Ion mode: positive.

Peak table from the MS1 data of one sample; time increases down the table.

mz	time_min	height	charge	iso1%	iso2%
768.080	4.43	2.4e1	-	-	-
559.059	4.44	2.5e1	-	-	-
737.096	4.47	1.0e2	-	-	-
594.153	4.47	1.4e1	-	-	-
737.419	4.47	6.6e1	-	-	-
130.971	4.47	5.1e1	-	-	-
773.203	4.48	1.7e1	-	-	-
745.256	4.48	1.2e1	-	-	-
113.970	4.49	5.8e1	-	-	-
536.224	4.49	4.2e1	-	-	-
112.019	4.49	1.6e1	-	-	-
558.261	4.49	1.1e1	-	-	-
111.982	4.50	1.6e1	-	-	-
332.223	4.52	6.1e1	-	-	-
580.172	4.52	4.9e1	-	-	-
699.156	4.53	5.9e1	-	-	-
114.074	4.55	1.0e1	-	-	-
128.955	4.56	5.0e1	-	-	-
637.183	4.56	4.3e1	-	-	-
779.201	4.56	7.1e0	-	-	-
115.967	4.57	1.5e1	-	-	-
186.960	4.57	3.3e1	-	-	-
565.180	4.59	3.7e1	-	-	-
581.155	4.61	8.6e1	-	-	-
626.197	4.61	6.3e1	-	-	-
130.968	4.61	5.2e1	-	-	-
348.168	4.61	3.2e1	-	-	-
598.185	4.61	1.1e1	-	-	-
356.232	4.62	7.4e1	-	-	-
649.329	4.62	1.0e1	-	-	-
712.110	4.63	5.1e0	-	-	-
141.964	4.63	3.8e1	-	-	-
611.185	4.64	3.3e1	-	-	-
359.161	4.65	6.5e1	-	-	-
577.162	4.68	9.2e1	-	-	-
229.975	4.68	1.7e1	-	-	-
540.244	4.68	1.1e2	-	-	-
165.057	4.68	8.3e1	-	-	-
561.157	4.68	2.1e1	-	-	-
128.954	4.69	4.4e1	-	-	-
263.095	4.70	4.4e1	-	-	-
607.159	4.71	1.7e1	-	-	-
130.974	4.73	5.1e1	-	-	-
374.147	4.73	3.2e1	-	-	-
389.185	4.73	9.1e0	-	-	-
344.267	4.74	5.5e1	-	-	-
340.088	4.74	4.5e1	-	-	-
437.990	4.74	2.2e1	-	-	-
235.180	4.74	1.1e1	-	-	-
596.193	4.74	6.0e1	-	-	-
578.178	4.74	3.8e1	-	-	-
115.962	4.76	1.7e1	-	-	-
158.969	4.78	1.0e2	-	-	-
141.964	4.78	4.8e1	-	-	-
186.966	4.79	3.2e1	-	-	-
758.369	4.81	5.9e1	-	-	-
111.979	4.81	1.6e1	-	-	-
110.018	4.81	1.5e1	-	-	-
503.191	4.82	2.9e1	-	-	-
311.134	4.82	1.2e1	-	-	-
856.143	4.84	2.8e1	-	-	-
821.225	4.84	2.2e1	-	-	-
177.061	4.85	9.7e1	-	-	-
839.171	4.85	2.5e1	-	-	-
794.181	4.86	9.9e1	-	-	-
1564.313	4.86	6.9e1	-	-	-
769.974	4.87	1.9e1	-	-	-
1596.317	4.88	6.1e1	-	-	-
112.008	4.88	1.3e1	-	-	-
770.212	4.89	8.7e1	-	-	-
776.624	4.89	4.4e1	-	-	-
465.226	4.89	1.3e1	-	-	-
946.298	4.90	5.5e1	-	-	-
565.150	4.91	1.5e1	-	-	-
596.168	4.92	2.9e1	-	-	-
128.956	4.93	4.7e1	-	-	-
596.237	4.94	4.2e1	-	-	-
112.017	4.95	2.5e1	-	-	-
154.997	4.95	1.8e1	-	-	-
186.963	4.96	3.3e1	-	-	-
579.175	4.96	8.2e1	-	-	-
130.970	4.99	6.5e1	-	-	-
624.290	4.99	4.1e1	-	-	-
145.948	5.00	7.9e0	-	-	-
112.029	5.01	8.8e0	-	-	-
510.243	5.02	7.7e1	-	-	-
209.163	5.02	5.7e1	-	-	-
597.213	5.02	1.5e1	-	-	-
311.140	5.06	1.9e1	-	-	-
561.228	5.06	9.1e0	-	-	-
559.167	5.07	3.9e1	-	-	-
128.957	5.07	5.9e1	-	-	-
774.261	5.07	1.1e1	-	-	-
510.144	5.08	4.1e1	-	-	-
579.176	5.09	7.8e1	-	-	-
127.046	5.11	1.8e1	-	-	-
139.986	5.11	1.0e1	-	-	-
172.000	5.12	1.6e1	-	-	-
147.052	5.13	1.2e1	-	-	-
787.202	5.14	6.8e1	-	-	-
